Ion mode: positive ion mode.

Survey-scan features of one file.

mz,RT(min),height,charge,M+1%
141.965,2.47,4.0e1,-,-
288.182,2.49,2.4e1,-,-
219.011,2.49,1.9e1,-,-
189.955,2.50,4.0e1,-,-
161.002,2.50,1.9e1,-,-
247.958,2.51,5.3e1,-,-
171.026,2.52,3.2e1,-,-
103.062,2.54,2.7e1,-,-
131.052,2.55,5.6e1,-,-
107.053,2.55,1.7e1,-,-
745.309,2.55,1.5e1,-,-
452.136,2.55,5.3e1,-,-
188.035,2.56,3.7e1,-,-
141.960,2.58,4.2e1,-,-
374.178,2.58,1.7e1,-,-
379.138,2.59,5.1e1,-,-
114.973,2.59,2.0e1,-,-
344.074,2.60,4.0e1,-,-
186.958,2.60,2.3e1,-,-
338.090,2.60,6.0e1,-,-
158.963,2.61,7.2e1,-,-
368.082,2.61,7.1e1,-,-
169.049,2.63,2.7e1,-,-
423.136,2.63,2.0e1,-,-
228.133,2.63,1.6e1,-,-
308.083,2.65,6.0e1,-,-
203.136,2.66,8.2e1,-,-
261.034,2.66,3.9e1,-,-
157.131,2.66,1.7e1,-,-
165.053,2.66,3.1e1,-,-
171.064,2.66,2.8e1,-,-
123.049,2.66,2.6e1,-,-
217.105,2.66,2.1e1,-,-
158.005,2.67,2.9e1,-,-
128.956,2.70,3.7e1,-,-
184.094,2.70,2.1e1,-,-
202.103,2.71,4.8e1,-,-
145.938,2.71,1.4e1,-,-
422.142,2.71,7.5e1,-,-
201.121,2.73,2.3e1,-,-
158.007,2.74,2.9e1,-,-
186.956,2.74,2.6e1,-,-
158.962,2.75,7.6e1,-,-
246.142,2.76,3.4e1,-,-
111.022,2.76,1.9e1,-,-
260.153,2.79,4.8e1,-,-
243.132,2.79,2.8e1,-,-
130.009,2.79,1.5e1,-,-
259.037,2.84,6.5e1,-,-
128.954,2.84,3.5e1,-,-
346.186,2.84,1.9e1,-,-
132.104,2.85,3.3e1,-,-
159.026,2.86,2.8e1,-,-
816.350,2.88,2.0e1,-,-
231.165,2.89,5.9e1,-,-
130.970,2.89,4.7e1,-,-
186.960,2.89,2.7e1,-,-
360.205,2.90,4.2e1,-,-
141.963,2.91,4.4e1,-,-
363.143,2.91,4.2e1,-,-
342.197,2.93,4.9e1,-,-
243.128,2.93,6.7e1,-,-
320.121,2.93,2.3e1,-,-
229.150,2.94,3.0e1,-,-
359.210,2.97,2.8e1,-,-
146.061,3.00,2.2e1,-,-
128.957,3.01,3.8e1,-,-
229.154,3.02,2.3e1,-,-
299.084,3.04,6.3e1,-,-
136.062,3.04,3.2e1,-,-
314.082,3.04,3.1e1,-,-
102.020,3.07,1.6e1,-,-
113.969,3.09,5.9e1,-,-
331.186,3.10,2.0e1,-,-
318.153,3.10,1.4e1,-,-
757.123,3.11,6.5e1,-,-
158.003,3.12,3.6e1,-,-
379.128,3.12,2.7e1,-,-
186.956,3.13,2.9e1,-,-
348.159,3.13,1.8e1,-,-
420.123,3.15,1.8e1,-,-
887.143,3.15,1.7e1,-,-
206.099,3.20,7.3e1,-,-
223.108,3.20,3.9e1,-,-
209.095,3.20,2.2e1,-,-
443.008,3.21,2.7e1,-,-
406.112,3.22,7.2e1,-,-
483.018,3.22,5.3e1,-,-
483.009,3.23,4.9e1,-,-
743.133,3.23,4.1e1,-,-
411.062,3.23,2.8e1,-,-
102.021,3.25,1.4e1,-,-
128.954,3.26,4.9e1,-,-
158.007,3.26,3.4e1,-,-
727.158,3.27,7.3e1,-,-
728.144,3.27,2.7e1,-,-
111.023,3.29,2.2e1,-,-
141.962,3.30,3.8e1,-,-
332.185,3.31,1.9e1,-,-
158.004,3.31,3.0e1,-,-
171.066,3.32,3.8e1,-,-
757.159,3.34,6.6e1,1,46
261.135,3.34,4.8e1,-,-
186.956,3.36,2.6e1,-,-
581.110,3.37,5.1e1,-,-
599.116,3.39,7.4e1,-,-
114.095,3.39,2.4e1,-,-
743.150,3.40,3.4e1,-,-
389.223,3.40,2.1e1,-,-
379.140,3.40,1.7e1,-,-
551.885,3.41,5.0e1,3,90
341.123,3.41,3.7e1,-,-
295.162,3.41,1.9e1,-,-
128.958,3.42,3.9e1,-,-
147.047,3.42,5.5e1,-,-
449.144,3.42,2.5e1,-,-
186.953,3.43,2.1e1,-,-
757.112,3.45,1.7e1,-,-
197.074,3.48,3.3e1,-,-
128.956,3.48,4.5e1,-,-
158.001,3.51,3.4e1,-,-
374.212,3.51,2.9e1,-,-
344.169,3.51,1.9e1,-,-
141.959,3.52,2.9e1,-,-
433.229,3.52,1.6e1,-,-
158.967,3.54,7.9e1,-,-
127.077,3.55,4.7e1,-,-
117.095,3.55,4.5e1,-,-
757.145,3.55,1.7e1,-,-
130.013,3.56,1.4e1,-,-
457.087,3.57,5.1e1,-,-
377.155,3.58,2.3e1,-,-
141.961,3.59,3.2e1,-,-
645.075,3.59,2.0e1,-,-
746.942,3.59,1.8e1,-,-
611.069,3.60,2.7e1,-,-
680.011,3.60,2.4e1,-,-
481.089,3.60,2.2e1,-,-
723.985,3.60,1.8e1,-,-
607.562,3.61,5.5e1,-,-
1215.110,3.61,4.7e1,-,-
597.106,3.61,4.3e1,-,-
158.004,3.63,3.3e1,-,-
437.151,3.64,2.4e1,-,-
114.973,3.64,1.4e1,-,-
295.151,3.66,4.6e1,-,-
444.188,3.68,5.3e1,-,-
401.142,3.70,7.8e1,-,-
280.067,3.70,2.2e1,-,-
263.135,3.71,2.7e1,-,-
111.022,3.71,2.6e1,-,-
402.138,3.71,2.2e1,-,-
128.955,3.72,4.4e1,-,-
141.965,3.72,3.3e1,-,-
186.959,3.72,2.9e1,-,-
111.025,3.73,2.0e1,-,-
111.022,3.74,2.6e1,-,-
186.955,3.74,2.4e1,-,-
169.974,3.74,1.4e1,-,-
741.132,3.75,2.2e1,-,-
102.020,3.75,1.9e1,-,-
667.792,3.75,2.1e1,-,-
115.973,3.75,1.4e1,-,-
409.157,3.77,5.4e1,-,-
607.561,3.79,7.1e1,-,-
1185.156,3.79,5.0e1,-,-
1763.237,3.79,1.7e1,-,-
587.694,3.79,1.7e1,-,-
1795.184,3.80,7.5e1,-,-
634.010,3.80,5.1e1,-,-
1213.103,3.80,2.4e1,-,-
1193.187,3.80,2.1e1,-,-
332.209,3.80,1.8e1,-,-
680.015,3.81,5.7e1,-,-
1217.096,3.81,4.9e1,-,-
461.088,3.81,2.9e1,-,-
651.058,3.81,1.9e1,-,-
680.024,3.81,5.7e1,-,-
604.098,3.81,3.0e1,-,-
338.536,3.81,2.8e1,2,47
609.066,3.82,3.8e1,-,-
988.224,3.84,1.8e1,-,-
130.974,3.85,2.6e1,-,-
603.090,3.86,7.9e1,-,-
634.018,3.86,7.0e1,-,-
675.038,3.86,1.7e1,-,-
350.155,3.86,1.6e1,-,-
339.536,3.86,1.5e1,-,-
636.033,3.86,2.7e1,-,-
432.229,3.86,1.9e1,-,-
225.146,3.87,1.9e1,-,-
600.070,3.88,3.6e1,1,53
1130.208,3.89,4.9e1,-,-
341.127,3.89,4.7e1,-,-
599.566,3.89,2.5e1,-,-
445.096,3.89,1.9e1,-,-
177.057,3.91,3.6e1,-,-
635.082,3.92,4.1e1,-,-
625.096,3.92,1.6e1,-,-
677.103,3.92,1.4e1,-,-
613.716,3.93,5.4e1,-,-
667.035,3.93,4.5e1,-,-
263.128,3.93,1.5e1,-,-
627.110,3.95,3.6e1,-,-
757.150,3.97,7.9e1,-,-
640.228,3.97,5.2e1,-,-
293.098,3.97,1.5e1,-,-
461.241,3.97,1.5e1,-,-
334.127,3.98,3.0e1,-,-
186.960,3.98,2.1e1,-,-
175.148,3.98,1.7e1,-,-
635.251,3.99,2.0e1,-,-
355.050,4.00,2.2e1,-,-
113.969,4.01,5.9e1,-,-
130.971,4.01,4.7e1,-,-
141.964,4.01,3.3e1,-,-
111.024,4.01,2.4e1,-,-
263.134,4.01,2.1e1,-,-
411.186,4.01,1.6e1,-,-
158.962,4.02,7.9e1,-,-
158.000,4.02,2.6e1,-,-
130.012,4.02,1.4e1,-,-
209.151,4.03,6.5e1,-,-
141.960,4.03,3.5e1,-,-
757.137,4.03,2.3e1,-,-
653.751,4.03,5.1e1,-,-
661.248,4.03,2.3e1,-,-
618.026,4.05,7.5e1,-,-
592.072,4.05,6.3e1,1,40
1153.186,4.05,5.9e1,-,-
664.016,4.05,4.3e1,-,-
1151.187,4.06,7.9e1,-,-
1746.205,4.06,7.4e1,-,-
445.087,4.06,5.0e1,-,-
1185.123,4.06,4.2e1,-,-
1520.143,4.07,6.6e1,-,-
1749.218,4.07,4.3e1,-,-
437.963,4.08,8.0e1,-,-
433.991,4.09,7.0e1,-,-
677.088,4.09,5.9e1,-,-
304.158,4.09,5.5e1,-,-
422.046,4.09,2.0e1,-,-
581.115,4.10,5.9e1,-,-
435.985,4.10,3.2e1,-,-
322.170,4.11,5.7e1,-,-
595.117,4.12,3.8e1,-,-
111.024,4.12,2.4e1,-,-
757.156,4.14,5.1e1,-,-
691.258,4.14,4.2e1,-,-
186.955,4.14,2.4e1,-,-
141.055,4.14,2.3e1,-,-
1182.116,4.15,8.1e1,1,105
1694.299,4.15,6.6e1,-,-
445.082,4.15,2.9e1,-,-
330.539,4.15,2.9e1,-,-
593.566,4.15,1.6e1,-,-
1130.209,4.16,7.9e1,-,-
592.076,4.16,7.5e1,-,-
1152.191,4.16,3.9e1,-,-
591.576,4.16,3.6e1,-,-
566.604,4.16,3.5e1,-,-
569.476,4.16,2.4e1,-,-
593.080,4.17,5.0e1,-,-
551.099,4.18,5.3e1,-,-
558.212,4.19,2.4e1,-,-
181.051,4.19,6.5e1,-,-
644.248,4.19,4.6e1,1,30
581.113,4.19,3.5e1,-,-
375.102,4.19,2.6e1,-,-
158.005,4.19,2.5e1,-,-
725.097,4.19,2.1e1,-,-
569.951,4.19,1.8e1,-,-
159.104,4.20,5.4e1,-,-
697.079,4.20,1.5e1,-,-
598.137,4.22,7.3e1,-,-
577.111,4.22,3.6e1,-,-
612.110,4.23,2.7e1,-,-
655.144,4.24,8.2e1,-,-
493.103,4.24,6.2e1,-,-
1245.122,4.28,3.8e1,-,-
1189.199,4.29,3.3e1,-,-
533.131,4.29,3.2e1,-,-
1836.194,4.29,2.7e1,-,-
261.053,4.29,1.6e1,-,-
636.201,4.30,7.2e1,-,-
610.214,4.30,5.2e1,-,-
634.069,4.30,1.9e1,-,-
552.281,4.30,6.6e1,-,-
102.015,4.30,1.7e1,-,-
128.955,4.32,3.4e1,-,-
666.149,4.32,3.1e1,-,-
578.128,4.32,2.5e1,-,-
577.115,4.33,6.3e1,-,-
610.223,4.33,4.3e1,-,-
141.963,4.33,3.2e1,-,-
535.104,4.34,3.6e1,-,-
186.956,4.35,2.4e1,-,-
209.079,4.35,1.9e1,-,-
111.022,4.35,2.8e1,-,-
239.121,4.37,3.9e1,-,-
452.192,4.37,2.1e1,-,-
105.038,4.38,6.6e1,-,-
536.195,4.38,6.4e1,-,-
810.051,4.38,6.1e1,-,-
755.117,4.38,6.0e1,-,-
395.072,4.38,4.2e1,-,-
147.044,4.38,3.0e1,-,-
812.074,4.39,3.8e1,-,-
449.080,4.39,1.9e1,-,-
518.190,4.40,5.0e1,-,-
464.095,4.41,5.1e1,-,-
1302.148,4.42,7.9e1,-,-
1412.255,4.42,6.6e1,-,-
1465.170,4.42,5.3e1,-,-
612.134,4.42,1.8e1,-,-
801.122,4.43,7.5e1,-,-
820.142,4.43,4.3e1,-,-
373.223,4.43,3.3e1,-,-
219.097,4.44,6.2e1,-,-
786.134,4.44,4.7e1,-,-
918.301,4.46,2.1e1,-,-
804.703,4.46,3.0e1,-,-
611.116,4.48,6.5e1,-,-
141.962,4.48,3.6e1,-,-
128.955,4.49,3.9e1,-,-
593.107,4.50,6.9e1,-,-
736.687,4.50,3.7e1,-,-
111.024,4.50,3.1e1,-,-
130.970,4.51,4.4e1,-,-
497.202,4.51,3.3e1,-,-
130.005,4.52,1.4e1,-,-
463.100,4.52,1.8e1,-,-
579.126,4.53,6.5e1,-,-
332.200,4.53,5.7e1,-,-
701.095,4.53,1.5e1,-,-
110.023,4.55,1.8e1,-,-
112.021,4.57,1.5e1,-,-
609.137,4.57,6.0e1,1,51
111.022,4.57,4.6e1,-,-
141.963,4.58,3.0e1,-,-
632.285,4.58,1.6e1,-,-
790.158,4.58,1.6e1,-,-
611.124,4.59,5.8e1,-,-
462.244,4.60,2.4e1,-,-
515.105,4.60,2.2e1,-,-
582.118,4.61,1.5e1,-,-
130.970,4.62,6.0e1,-,-
112.017,4.62,1.5e1,-,-
370.227,4.63,7.0e1,-,-
163.135,4.63,5.7e1,-,-
356.214,4.63,5.0e1,-,-
578.127,4.63,2.6e1,-,-
554.193,4.63,3.0e1,-,-
141.961,4.64,3.1e1,-,-
612.119,4.64,2.2e1,-,-
488.273,4.64,1.6e1,-,-
137.062,4.65,6.1e1,-,-
193.089,4.65,4.8e1,-,-
148.051,4.68,4.5e1,-,-
610.168,4.68,3.8e1,-,-
569.153,4.68,2.3e1,-,-
823.166,4.68,1.5e1,-,-
401.132,4.68,1.4e1,-,-
332.143,4.69,4.5e1,-,-
545.162,4.69,3.2e1,-,-
578.119,4.69,3.1e1,-,-
112.966,4.71,1.4e1,-,-
557.133,4.72,4.9e1,-,-
374.129,4.73,2.7e1,-,-
736.328,4.74,1.7e1,-,-
699.020,4.74,1.6e1,-,-
626.129,4.74,1.4e1,-,-
625.141,4.75,3.8e1,-,-
158.002,4.76,3.0e1,-,-
578.112,4.77,3.4e1,-,-
130.968,4.79,5.0e1,-,-
756.254,4.79,2.7e1,-,-
343.104,4.79,1.7e1,-,-
186.957,4.79,2.9e1,-,-
758.306,4.83,5.9e1,-,-
758.635,4.83,3.6e1,-,-
803.765,4.84,5.2e1,-,-
855.077,4.85,7.6e1,-,-
833.132,4.85,5.1e1,-,-
165.055,4.85,3.7e1,-,-
812.613,4.85,3.0e1,2,133
375.000,4.85,2.8e1,-,-
815.141,4.85,3.8e1,-,-
678.054,4.85,3.3e1,-,-
772.558,4.86,7.0e1,-,-
1565.203,4.86,4.9e1,1,75
763.132,4.86,4.2e1,-,-
1624.219,4.86,3.5e1,-,-
817.151,4.86,2.1e1,-,-
1535.216,4.86,1.6e1,-,-
1565.176,4.87,5.3e1,-,-
1544.278,4.87,2.1e1,-,-
771.801,4.88,6.2e1,-,-
1594.191,4.88,5.8e1,1,126
769.140,4.88,2.7e1,-,-
